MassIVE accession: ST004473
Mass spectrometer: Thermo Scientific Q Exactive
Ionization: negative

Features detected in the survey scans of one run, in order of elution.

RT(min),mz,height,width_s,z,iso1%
11.64,205.051,2.2e5,33,-,-
11.64,371.387,2.2e5,21,-,-
11.64,130.041,1.3e5,14,-,-
11.64,567.233,9.3e4,31,-,-
11.64,372.160,8.6e4,10,-,-
11.64,185.039,8.5e4,18,-,-
11.64,213.186,7.6e4,8,-,-
11.64,99.009,6.4e4,37,-,-
11.64,211.000,6.4e4,8,-,-
11.64,543.192,5.7e4,13,-,-
11.64,287.090,5.2e4,25,-,-
11.64,71.032,5.1e4,15,-,-
11.66,135.048,4.3e5,19,-,-
11.66,393.142,4.0e5,29,-,-
11.66,377.139,3.6e5,29,-,-
11.66,369.153,3.6e5,18,-,-
11.66,564.233,3.5e5,28,-,-
11.66,153.059,3.5e5,21,-,-
11.66,378.908,2.7e5,24,-,-
11.66,370.930,2.6e5,14,-,-
11.66,105.003,2.5e5,21,-,-
11.66,120.045,2.4e5,21,-,-
11.66,174.037,2.0e5,29,-,-
11.66,125.053,1.8e5,22,-,-
11.66,76.028,1.6e5,21,-,-
11.66,430.177,1.5e5,13,-,-
11.66,116.032,1.5e5,19,-,-
11.66,278.118,1.2e5,17,-,-
11.66,249.069,1.1e5,32,-,-
11.66,343.074,1.0e5,26,-,-
11.66,121.033,9.7e4,29,-,-
11.66,156.067,9.5e4,32,-,-
11.66,265.148,9.5e4,11,-,-
11.66,397.156,8.3e4,15,-,-
11.66,413.116,8.1e4,21,-,-
11.66,392.139,7.9e4,28,-,-
11.66,275.108,7.2e4,10,-,-
11.66,308.129,6.9e4,15,-,-
11.66,95.976,6.8e4,29,-,-
11.66,132.091,6.0e4,8,-,-
11.66,261.092,6.0e4,10,-,-
11.66,147.048,5.6e4,13,-,-
11.66,222.943,5.1e4,32,-,-
11.68,117.033,4.0e5,17,-,-
11.68,120.057,3.7e5,19,-,-
11.68,239.077,3.2e5,18,-,-
11.68,243.091,2.5e5,18,-,-
11.68,379.384,2.5e5,13,-,-
11.68,104.062,2.5e5,15,-,-
11.68,186.077,2.4e5,21,-,-
11.68,317.118,2.2e5,25,-,-
11.68,201.071,2.2e5,26,-,-
11.68,433.160,1.6e5,15,-,-
11.68,232.077,1.6e5,19,-,-
11.68,86.051,1.5e5,18,-,-
11.68,161.045,1.4e5,18,-,-
11.68,228.082,1.0e5,18,-,-
11.68,365.147,1.0e5,21,-,-
11.68,182.066,9.1e4,15,-,-
11.68,326.097,8.9e4,13,-,-
11.68,619.244,8.5e4,10,-,-
11.68,380.147,8.3e4,7,-,-
11.68,195.051,8.2e4,29,-,-
11.68,165.059,7.1e4,25,-,-
11.68,350.155,6.6e4,18,-,-
11.71,564.225,4.4e5,31,-,-
11.71,94.039,3.9e5,17,-,-
11.71,211.073,2.9e5,21,-,-
11.71,371.390,2.3e5,13,-,-
11.71,223.057,2.0e5,31,-,-
11.71,99.027,1.6e5,19,-,-
11.71,221.158,1.5e5,17,-,-
11.71,325.184,1.2e5,38,-,-
11.71,210.076,1.0e5,7,-,-
11.71,339.200,7.9e4,24,-,-
11.71,247.076,7.5e4,8,-,-
11.71,230.078,6.5e4,13,-,-
11.71,138.056,5.8e4,19,-,-
11.71,88.035,4.9e4,7,-,-
11.73,103.022,4.4e5,24,-,-
11.73,453.163,2.9e5,21,-,-
11.73,365.140,2.3e5,21,-,-
11.73,113.024,2.0e5,26,-,-
11.73,158.034,1.9e5,36,-,-
11.73,89.015,1.7e5,22,-,-
11.73,91.059,1.5e5,21,-,-
11.73,107.042,1.1e5,21,-,-
11.73,152.035,9.0e4,113,-,-
11.73,116.025,8.2e4,10,-,-
11.73,136.102,7.5e4,10,-,-
11.73,372.129,6.9e4,21,-,-
11.73,298.160,6.8e4,13,-,-
11.73,455.142,6.5e4,13,-,-
11.73,297.153,5.8e4,18,-,-
11.73,125.097,5.8e4,10,-,-
11.73,186.052,5.3e4,8,-,-
11.73,244.215,5.0e4,19,-,-
11.75,227.087,3.9e5,212,-,-
11.75,118.082,3.9e5,21,-,-
11.75,101.061,3.6e5,286,-,-
11.75,123.092,2.8e5,21,-,-
11.75,379.380,2.7e5,11,-,-
11.75,167.134,2.4e5,21,-,-
11.75,105.072,2.3e5,21,-,-
11.75,158.939,2.1e5,29,-,-
11.75,71.013,1.7e5,14,-,-
11.75,184.152,1.7e5,21,-,-
11.75,149.113,1.7e5,21,-,-
11.75,563.230,1.5e5,24,-,-
11.75,130.135,1.1e5,20,-,-
11.75,152.056,9.0e4,24,-,-
11.75,215.033,6.6e4,22,-,-
11.75,377.913,6.0e4,31,-,-
11.75,378.382,5.9e4,28,-,-
11.75,200.174,5.4e4,20,-,-
11.75,114.992,5.2e4,7,-,-
11.75,152.047,4.6e4,59,-,-
11.78,112.052,2.3e5,19,-,-
11.78,376.142,1.2e5,25,-,-
11.78,183.060,8.6e4,41,-,-
11.78,116.035,7.0e4,7,-,-
11.78,168.072,3.9e4,7,-,-
11.80,331.114,8.9e4,18,-,-
11.80,135.030,5.7e4,11,-,-
11.80,269.086,4.0e4,8,-,-
11.80,378.376,3.9e4,10,-,-
11.82,115.076,4.4e5,115,1,8
11.82,181.054,5.4e4,43,-,-
11.82,461.148,5.2e4,14,-,-
11.82,255.090,4.9e4,11,-,-
11.82,159.066,4.7e4,149,-,-
11.82,149.024,3.9e4,67,-,-
11.85,106.041,3.0e5,6,-,-
11.85,378.913,1.7e5,13,-,-
11.85,262.123,1.4e5,10,-,-
11.85,116.033,8.9e4,63,-,-
11.85,114.056,8.4e4,16,-,-
11.85,141.071,8.1e4,6,-,-
11.85,322.144,8.0e4,11,-,-
11.85,212.068,6.5e4,35,-,-
11.85,113.061,5.7e4,282,-,-
11.87,289.050,2.4e5,36,-,-
11.87,135.971,7.5e4,83,-,-
11.87,331.097,5.2e4,13,-,-
11.87,379.064,4.5e4,14,-,-
11.89,244.113,3.5e5,19,-,-
11.89,248.973,6.2e4,140,-,-
11.89,283.998,5.2e4,17,-,-
11.89,283.007,3.9e4,13,-,-
11.92,367.027,7.6e4,11,-,-
11.92,377.130,6.7e4,13,-,-
11.92,243.082,5.9e4,30,-,-
11.94,112.052,2.4e5,74,-,-
11.97,116.972,6.7e4,64,-,-
12.01,102.056,7.7e4,17,-,-
12.04,134.047,2.7e5,344,-,-
12.04,158.127,6.2e4,88,-,-
12.06,261.067,4.3e4,32,-,-
12.11,74.016,5.3e4,55,-,-
12.13,160.025,5.7e4,18,-,-
12.16,360.129,8.6e4,16,-,-
12.16,130.040,7.9e4,57,-,-
12.21,140.963,8.3e4,13,-,-
12.21,162.068,6.7e4,15,-,-
12.21,285.121,5.4e4,12,-,-
12.21,94.951,5.1e4,13,-,-
12.21,368.127,4.1e4,13,-,-
12.23,202.049,4.3e4,61,-,-
12.26,94.005,6.8e4,74,-,-
12.26,123.989,6.3e4,60,-,-
12.26,99.009,4.4e4,6,-,-
12.43,76.970,3.0e5,80,-,-
12.45,115.051,2.7e5,12,-,-
12.48,97.041,3.8e4,16,-,-
12.50,173.957,4.5e4,64,-,-
12.55,96.977,1.3e5,76,-,-
12.55,143.991,8.5e4,52,-,-
12.60,112.937,8.8e4,10,-,-
12.60,101.981,4.9e4,46,-,-
12.65,310.935,3.9e4,41,-,-
12.68,198.954,4.9e4,44,-,-
12.68,193.035,4.6e4,16,-,-
12.70,100.986,9.5e4,59,-,-
12.70,95.010,5.1e4,28,-,-
12.73,270.943,1.1e5,41,-,-
12.73,286.974,6.4e4,50,-,-
12.73,332.112,4.0e4,9,-,-
12.75,172.958,4.2e5,67,-,-
12.75,162.960,2.5e5,47,-,-
12.75,204.971,2.4e5,47,-,-
12.75,228.932,1.9e5,41,-,-
12.75,188.939,1.5e5,44,-,-
12.75,246.981,1.3e5,56,-,-
12.75,144.975,6.3e4,44,-,-
12.75,294.904,5.6e4,37,-,-
12.75,204.913,5.1e4,41,-,-
12.75,328.984,4.3e4,64,-,-
12.75,206.950,3.8e4,37,-,-
12.77,181.009,3.5e5,53,1,4
12.77,196.994,1.2e5,69,-,-
